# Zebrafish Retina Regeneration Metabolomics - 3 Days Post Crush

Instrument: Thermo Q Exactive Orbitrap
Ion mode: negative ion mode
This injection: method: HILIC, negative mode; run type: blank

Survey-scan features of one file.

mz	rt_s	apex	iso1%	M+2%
272.941	496	2.4e4	-	-
293.950	496	2.1e4	-	-
116.930	497	1.5e5	-	-
194.910	497	4.6e4	-	-
172.961	497	3.9e4	-	-
295.888	497	3.1e4	-	-
416.877	497	3.0e4	-	-
474.909	497	3.0e4	-	-
216.013	497	2.6e4	-	-
255.961	497	2.4e4	-	-
155.004	498	3.4e4	-	-
392.852	498	2.7e4	-	-
80.916	499	2.7e4	-	-
116.915	499	2.6e4	-	-
232.920	499	2.5e4	-	-
509.814	499	2.2e4	-	-
173.004	500	3.0e4	-	-
534.822	500	2.7e4	-	-
251.149	500	2.1e4	-	-
449.847	501	2.5e4	-	-
314.932	502	8.1e4	-	-
159.893	502	3.9e4	-	-
330.894	502	2.8e4	-	-
408.871	503	3.1e4	-	-
268.943	503	2.4e4	-	-
147.029	504	1.0e5	-	-
132.953	504	5.8e4	-	-
259.972	504	5.2e4	-	-
164.895	504	3.2e4	-	-
156.056	504	3.2e4	-	-
473.284	504	2.9e4	-	-
204.929	504	2.5e4	-	-
177.903	504	2.0e4	-	-
154.998	505	3.4e4	-	-
131.035	505	2.7e4	-	-
278.001	505	2.5e4	-	-
324.937	505	2.4e4	-	-
99.925	506	1.2e5	-	-
159.893	506	4.2e4	-	-
136.862	506	3.5e4	-	-
